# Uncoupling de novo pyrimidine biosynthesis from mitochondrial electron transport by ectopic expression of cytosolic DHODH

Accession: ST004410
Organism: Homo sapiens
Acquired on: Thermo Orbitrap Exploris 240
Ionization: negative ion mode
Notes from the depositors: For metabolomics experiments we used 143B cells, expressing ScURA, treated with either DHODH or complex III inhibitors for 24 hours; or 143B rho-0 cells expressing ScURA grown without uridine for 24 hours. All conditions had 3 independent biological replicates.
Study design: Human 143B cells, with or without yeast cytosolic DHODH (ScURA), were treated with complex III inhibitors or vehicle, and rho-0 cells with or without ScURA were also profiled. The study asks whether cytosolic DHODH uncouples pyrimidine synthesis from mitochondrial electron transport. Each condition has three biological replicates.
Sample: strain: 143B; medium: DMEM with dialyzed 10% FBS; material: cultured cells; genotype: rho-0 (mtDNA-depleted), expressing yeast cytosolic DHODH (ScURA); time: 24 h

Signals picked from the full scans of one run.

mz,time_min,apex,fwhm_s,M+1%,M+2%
91.040,15.49,1.4e5,10,-,-
428.827,15.49,1.3e5,5,-,-
162.960,15.51,5.6e5,4,-,-
184.961,15.51,1.8e5,58,-,-
213.150,15.51,1.7e5,8,-,-
271.228,15.51,1.4e5,17,-,-
314.880,15.52,1.7e5,8,-,-
472.807,15.54,1.6e5,7,-,-
166.994,15.54,1.2e5,9,-,-
380.851,15.57,4.3e5,21,-,-
478.841,15.59,2.1e5,24,-,-
82.030,15.59,1.9e5,21,-,-
84.009,15.59,1.8e5,14,-,-
162.960,15.60,4.0e5,9,-,-
340.858,15.60,3.2e5,27,-,-
424.853,15.60,1.5e5,6,-,-
199.134,15.62,1.9e5,42,-,-
430.993,15.63,2.0e5,50,-,-
454.822,15.65,3.9e5,29,-,-
270.216,15.65,1.8e5,11,-,-
274.887,15.66,5.1e5,41,-,-
652.768,15.66,2.5e5,35,-,-
582.768,15.66,1.8e5,17,-,-
416.866,15.68,5.1e5,58,-,-
290.861,15.68,1.9e5,33,-,-
448.814,15.68,1.1e5,7,-,-
71.014,15.70,1.4e5,12,-,-
213.150,15.70,1.4e5,11,-,-
185.082,15.70,1.3e5,14,-,-
674.750,15.71,2.7e5,11,-,-
646.759,15.73,1.5e5,8,-,-
331.000,15.74,1.3e5,14,-,-
199.000,15.74,1.3e5,10,-,-
78.959,15.77,4.0e5,44,-,-
90.971,15.77,1.9e5,11,-,-
185.118,15.81,2.4e5,9,-,-
175.960,15.81,2.3e5,52,-,-
470.796,15.81,1.9e5,27,-,-
448.814,15.81,1.6e5,8,-,-
324.885,15.81,1.4e5,9,-,-
271.228,15.82,1.6e5,22,-,-
432.840,15.84,5.8e5,20,-,-
60.986,15.85,4.9e5,8,-,-
608.804,15.85,2.8e5,28,-,-
424.853,15.85,2.2e5,10,-,-
166.994,15.85,1.3e5,10,-,-
784.767,15.85,1.0e5,7,-,-
60.999,15.87,5.8e5,5,-,-
88.040,15.87,1.7e5,9,-,-
98.967,15.87,1.5e5,32,-,-
83.025,15.88,8.3e5,12,-,-
109.041,15.88,7.1e5,8,-,-
106.041,15.88,7.0e5,8,-,-
136.052,15.88,3.7e5,7,-,-
388.876,15.88,3.2e5,31,-,-
185.155,15.88,1.5e5,13,-,-
113.024,15.90,1.2e5,5,-,-
226.864,15.93,4.5e5,36,-,-
410.858,15.95,4.6e5,22,-,-
614.812,15.95,2.5e5,35,-,-
564.840,15.95,1.9e5,20,-,-
129.092,15.95,1.2e5,14,-,-
156.946,15.96,1.4e6,33,-,-
586.822,15.96,2.8e5,13,-,-
213.150,15.96,2.0e5,8,-,-
248.887,15.98,1.7e5,16,-,-
768.794,15.98,1.5e5,15,-,-
394.884,15.99,7.1e5,108,-,-
184.961,15.99,1.7e5,18,-,-
193.108,15.99,1.0e5,27,-,-
269.249,16.01,3.4e5,9,-,-
131.071,16.01,1.6e5,6,-,-
636.794,16.01,1.6e5,29,-,-
213.186,16.02,1.7e5,6,-,-
162.982,16.02,1.6e5,54,-,-
430.993,16.02,1.4e5,12,-,-
170.997,16.02,1.4e5,6,-,-
592.830,16.04,4.7e5,45,-,-
116.929,16.04,3.5e5,5,-,-
406.840,16.04,1.2e5,5,-,-
96.970,16.05,5.8e5,25,-,-
117.019,16.05,2.0e5,93,-,-
98.967,16.05,1.8e5,17,-,-
94.993,16.05,1.7e5,5,-,-
86.975,16.09,6.8e5,10,-,-
102.056,16.12,1.8e5,8,-,-
630.787,16.12,1.3e5,7,-,-
372.902,16.15,1.5e6,104,-,-
61.000,16.15,4.5e5,10,-,-
143.108,16.16,1.6e5,24,-,-
191.020,16.18,3.0e5,22,-,-
572.825,16.18,1.8e5,9,-,-
272.924,16.20,1.7e5,4,-,-
428.822,16.20,1.4e5,6,-,-
166.994,16.20,1.3e5,11,-,-
256.918,16.20,1.1e5,8,-,-
68.996,16.21,2.3e5,68,-,-
258.913,16.23,6.6e5,6,-,-
226.863,16.23,4.2e5,36,-,-
185.155,16.23,1.7e5,14,-,-
184.961,16.23,1.6e5,37,-,-
131.071,16.23,1.5e5,10,-,-
61.000,16.24,5.6e5,6,-,-
60.986,16.24,5.5e5,9,-,-
213.186,16.24,1.5e5,8,-,-
396.860,16.26,1.9e5,15,-,-
724.831,16.27,3.3e5,14,-,-
87.009,16.29,3.2e5,8,-,-
237.124,16.30,4.5e5,17,-,-
550.842,16.30,1.2e5,7,-,-
60.987,16.32,5.1e5,14,-,-
285.271,16.32,1.9e5,13,-,-
106.041,16.34,4.8e5,16,-,-
109.041,16.34,4.3e5,5,-,-
68.014,16.34,2.9e5,10,-,-
163.062,16.34,2.2e5,25,-,-
430.993,16.34,1.8e5,22,-,-
564.841,16.34,1.8e5,22,-,-
351.923,16.34,1.6e5,14,-,-
97.041,16.34,1.3e5,10,-,-
256.918,16.37,1.3e5,7,-,-
205.160,16.38,1.0e5,9,-,-
193.108,16.40,1.4e5,8,-,-
199.000,16.40,1.3e5,8,-,-
572.824,16.41,2.3e5,47,-,-
614.812,16.41,1.8e5,8,-,-
702.848,16.41,1.7e5,8,-,-
157.087,16.43,2.3e5,65,-,-
636.848,16.43,1.6e5,16,-,-
162.982,16.43,1.2e5,7,-,-
74.025,16.45,2.9e5,30,-,-
406.840,16.45,1.9e5,22,-,-
171.103,16.46,4.5e5,126,-,-
176.961,16.46,2.4e5,30,-,-
86.025,16.46,2.1e5,15,-,-
271.228,16.48,2.3e5,34,-,-
281.161,16.48,2.1e5,22,-,-
61.004,16.48,1.7e5,24,-,-
60.987,16.49,5.2e5,9,-,-
61.000,16.49,4.2e5,6,-,-
270.216,16.52,1.4e5,18,-,-
165.041,16.54,2.4e5,6,-,-
98.967,16.54,1.6e5,62,-,-
166.994,16.54,1.6e5,20,-,-
392.876,16.54,1.5e5,13,-,-
256.918,16.55,1.3e5,13,-,-
248.887,16.57,3.3e5,6,-,-
410.849,16.57,2.4e5,14,-,-
96.960,16.57,1.1e5,8,-,-
372.890,16.59,2.2e5,34,-,-
205.160,16.59,1.2e5,7,-,-
548.866,16.60,1.1e6,68,-,-
166.054,16.60,4.3e5,68,-,-
768.794,16.62,1.9e5,31,-,-
274.882,16.65,9.3e5,41,-,-
647.839,16.65,1.9e5,18,-,-
570.848,16.68,6.9e5,83,-,-
407.838,16.68,2.4e5,34,-,-
131.071,16.68,1.9e5,7,-,-
213.186,16.68,1.8e5,8,-,-
351.924,16.70,1.9e5,22,-,-
352.924,16.70,1.4e5,35,-,-
116.929,16.71,2.6e5,26,-,-
285.271,16.71,1.9e5,11,-,-
614.812,16.71,1.5e5,21,-,-
432.840,16.71,1.0e5,11,-,-
96.960,16.73,1.4e5,13,-,-
83.025,16.74,5.0e5,7,-,-
109.041,16.74,4.1e5,6,-,-
162.982,16.77,1.5e5,4,-,-
746.812,16.79,3.6e5,31,-,-
143.108,16.79,1.5e5,13,-,-
84.009,16.79,1.5e5,18,-,-
214.937,16.80,3.6e5,54,-,-
388.867,16.80,2.0e5,53,-,-
293.176,16.80,1.6e5,12,-,-
410.858,16.80,1.1e5,8,-,-
153.175,16.80,1.0e5,7,-,-
213.150,16.82,1.2e5,7,-,-
234.936,16.84,2.7e5,46,-,-
216.925,16.85,2.6e5,28,-,-
410.849,16.85,2.1e5,10,-,-
87.045,16.85,1.8e5,13,-,-
548.854,16.85,1.7e5,16,-,-
270.216,16.85,1.6e5,11,-,-
526.884,16.87,1.1e6,55,-,-
115.077,16.87,1.2e5,11,-,-
249.885,16.88,3.0e5,15,-,-
61.000,16.90,5.5e5,8,-,-
199.134,16.91,1.6e5,46,-,-
429.820,16.91,1.2e5,7,-,-
272.924,16.93,3.4e5,39,-,-
78.959,16.95,4.2e5,46,-,-
109.041,16.96,3.8e5,5,-,-
106.041,16.96,3.8e5,4,-,-
102.056,16.96,2.1e5,8,-,-
96.009,16.96,1.2e5,8,-,-
116.929,16.99,5.1e5,4,-,-
285.271,16.99,2.1e5,35,-,-
396.860,16.99,1.9e5,16,-,-
213.186,16.99,1.5e5,20,-,-
102.064,16.99,1.2e5,9,-,-
374.878,17.01,3.9e5,39,-,-
90.971,17.01,2.0e5,46,-,-
162.982,17.01,1.9e5,26,-,-
275.882,17.01,1.2e5,7,-,-
230.914,17.02,3.1e5,10,-,-
255.224,17.02,1.9e5,8,-,-
185.155,17.02,1.9e5,12,-,-
60.999,17.04,4.9e5,7,-,-
256.918,17.04,1.8e5,16,-,-
228.205,17.06,1.4e5,8,-,-
270.869,17.06,1.2e5,9,-,-
129.092,17.07,1.2e5,11,-,-
63.809,17.07,9.9e4,11,-,-
234.923,17.10,2.3e5,13,-,-
87.045,17.12,2.2e5,6,-,-
430.993,17.12,2.2e5,8,-,-
93.001,17.15,1.3e5,6,-,-
106.041,17.16,4.7e5,7,-,-
91.022,17.18,8.6e5,110,-,-
185.082,17.18,1.6e5,7,-,-
166.994,17.18,1.1e5,8,-,-
428.822,17.20,1.2e5,11,-,-
83.025,17.21,5.3e5,6,-,-
68.014,17.21,3.6e5,4,-,-
117.019,17.21,2.0e5,14,-,-
111.020,17.21,1.4e5,6,-,-
550.842,17.21,1.3e5,11,-,-
89.043,17.23,1.3e5,24,-,-
90.934,17.23,1.3e5,8,-,-
270.869,17.23,1.2e5,10,-,-
94.993,17.24,2.4e5,68,-,-
270.216,17.27,1.1e5,7,-,-
165.041,17.29,2.3e5,7,-,-
213.150,17.29,2.1e5,29,-,-
146.025,17.29,1.2e5,11,-,-
162.960,17.31,1.5e5,12,-,-
94.993,17.32,1.7e5,4,-,-
122.968,17.32,1.3e5,10,-,-
131.071,17.34,1.8e5,22,-,-
212.912,17.34,1.7e5,8,-,-
227.165,17.34,1.3e5,6,-,-
128.035,17.34,1.1e5,9,-,-
115.040,17.35,3.4e5,20,-,-
199.000,17.35,1.7e5,12,-,-
396.860,17.38,2.1e5,12,-,-
255.224,17.40,1.3e5,9,-,-
226.863,17.41,4.5e5,55,-,-
293.176,17.41,2.0e5,5,-,-
60.986,17.43,6.4e5,7,-,-
236.931,17.43,5.6e5,68,-,-
175.960,17.43,1.2e5,11,-,-
61.000,17.45,5.9e5,4,-,-
60.986,17.45,4.9e5,11,-,-
60.981,17.45,2.1e5,46,-,-
185.155,17.45,2.0e5,25,-,-
61.006,17.45,1.7e5,13,-,-
256.918,17.46,1.5e5,9,-,-
60.991,17.48,1.2e6,5,-,-
184.961,17.48,2.1e5,34,-,-
438.848,17.52,2.2e5,23,-,-
221.155,17.52,1.9e5,22,-,-
212.913,17.52,1.6e5,8,-,-
199.134,17.54,2.5e5,26,-,-
156.946,17.56,8.0e5,13,-,-
157.087,17.56,2.3e5,54,-,-
68.996,17.56,2.0e5,8,-,-
213.150,17.56,1.1e5,5,-,-
235.121,17.57,3.1e5,36,-,-
174.954,17.57,1.8e5,12,-,-
408.026,17.57,1.0e5,7,-,-
61.000,17.60,6.5e5,7,-,-
85.030,17.60,2.6e5,38,-,-
61.004,17.60,1.7e5,14,-,-
94.993,17.62,2.5e5,22,-,-
84.009,17.62,2.2e5,28,-,-
162.960,17.63,2.3e5,21,-,-
248.887,17.65,2.0e5,14,-,-
285.271,17.70,2.2e5,7,-,-
116.929,17.71,6.1e5,10,-,-
205.160,17.71,1.9e5,10,-,-
143.071,17.73,2.5e5,64,-,-
256.918,17.77,1.7e5,12,-,-
194.906,17.79,3.4e5,12,-,-
140.978,17.79,1.6e5,8,-,-
234.936,17.81,1.5e5,13,-,-
214.937,17.82,1.3e5,16,-,-
196.939,17.84,1.3e6,33,-,-
60.987,17.84,6.2e5,9,-,-
162.982,17.85,1.8e5,41,-,-
156.946,17.87,3.9e5,21,-,-
364.877,17.87,1.3e5,18,-,-
226.865,17.88,4.1e5,17,-,-
199.170,17.90,5.2e5,179,-,-
258.913,17.90,5.1e5,62,-,-
61.005,17.90,1.8e5,9,-,-
316.898,17.90,1.6e5,17,-,-
94.993,17.92,2.1e5,36,-,-
60.991,17.93,7.0e5,13,-,-
60.986,17.93,3.9e5,11,-,-
61.000,17.95,7.0e5,10,-,-
60.990,17.95,4.8e5,20,-,-
221.155,17.95,1.7e5,8,-,-
61.001,17.96,5.8e5,8,-,-
184.968,17.96,1.7e5,6,-,-
408.026,17.96,1.6e5,7,-,-
184.961,18.01,2.7e5,30,-,-
157.087,18.01,2.1e5,13,-,-
438.848,18.01,1.9e5,19,-,-
430.993,18.01,1.8e5,31,-,-
188.939,18.01,1.6e5,11,-,-
61.000,18.03,6.4e5,11,-,-
68.996,18.03,2.0e5,26,-,-
205.160,18.04,5.9e5,13,-,-
269.249,18.04,2.1e5,13,-,-
194.906,18.04,2.0e5,13,-,-
98.967,18.06,1.5e5,6,-,-
117.019,18.07,2.5e5,102,-,-
224.166,18.07,1.8e5,15,-,-
60.987,18.09,6.9e5,6,-,-
61.000,18.09,4.5e5,6,-,-
293.176,18.09,2.0e5,11,-,-
102.056,18.09,1.5e5,15,-,-
85.030,18.14,2.1e5,17,-,-
87.045,18.14,2.0e5,14,-,-
185.155,18.15,1.8e5,9,-,-
143.108,18.15,1.5e5,6,-,-
226.863,18.18,5.1e5,49,-,-
156.946,18.20,3.3e5,10,-,-
61.000,18.22,6.2e5,11,-,-
60.987,18.22,4.9e5,8,-,-
60.999,18.23,6.0e5,7,-,-
199.000,18.23,1.9e5,20,-,-
131.071,18.25,1.6e5,9,-,-
226.864,18.28,4.8e5,4,-,-
221.155,18.28,2.2e5,21,-,-
364.877,18.28,1.6e5,9,-,-
87.045,18.29,2.4e5,34,-,-
213.150,18.31,1.4e5,26,-,-
102.056,18.31,1.4e5,10,-,-
430.993,18.33,2.5e5,28,-,-
165.041,18.33,1.6e5,4,-,-
61.000,18.34,5.3e5,11,-,-
61.000,18.36,7.0e5,4,-,-
94.981,18.36,6.4e5,20,-,-
293.176,18.36,2.0e5,7,-,-
162.982,18.39,2.1e5,23,-,-
60.986,18.40,5.5e5,10,-,-
84.009,18.40,3.1e5,24,-,-
157.123,18.40,2.8e5,12,-,-
140.978,18.40,2.4e5,22,-,-
199.134,18.44,2.4e5,8,-,-
184.968,18.47,2.1e5,17,-,-
60.981,18.47,2.0e5,27,-,-
204.913,18.47,1.8e5,6,-,-
213.186,18.47,1.6e5,27,-,-
89.043,18.48,2.3e5,17,-,-
218.921,18.48,1.3e5,6,-,-
239.140,18.52,4.0e5,7,-,-
184.961,18.52,2.5e5,22,-,-
166.994,18.59,1.9e5,5,-,-
271.228,18.59,1.7e5,37,-,-
185.155,18.63,1.7e5,9,-,-
162.960,18.64,4.8e5,29,-,-
85.030,18.64,1.8e5,28,-,-
310.878,18.64,1.2e5,14,-,-
61.000,18.66,6.2e5,6,-,-
290.029,18.66,1.8e5,9,-,-
312.914,18.66,1.7e5,7,-,-
169.098,18.71,1.2e5,13,-,-
157.087,18.72,2.0e5,20,-,-
60.987,18.76,6.1e5,6,-,-
146.966,18.77,1.9e5,14,-,-
143.071,18.77,1.7e5,5,-,-
80.012,18.77,1.5e5,12,-,-
400.867,18.79,2.1e5,6,-,-
224.916,18.82,1.3e5,9,-,-
294.904,18.84,2.6e5,26,-,-
61.005,18.84,2.6e5,36,-,-
224.166,18.84,2.0e5,16,-,-
312.011,18.84,2.0e5,45,-,-
100.986,18.85,3.5e5,26,-,-
60.981,18.85,1.7e5,12,-,-
61.000,18.88,7.0e5,15,-,-
87.045,18.88,2.0e5,37,-,-
184.968,18.88,1.7e5,13,-,-
290.029,18.88,1.7e5,7,-,-
101.061,18.90,1.4e6,101,-,-
60.986,18.90,8.3e5,5,-,-
116.929,18.90,1.2e5,13,-,-
73.030,18.91,5.6e5,40,-,-
206.950,18.91,2.9e5,23,-,-
87.009,18.91,1.9e5,25,-,-
143.071,18.91,1.7e5,9,-,-
169.098,18.91,1.3e5,8,-,-
115.076,18.95,1.2e5,7,-,-
281.161,18.96,2.3e5,8,-,-
165.041,18.96,2.1e5,8,-,-
60.986,18.98,6.0e5,9,-,-
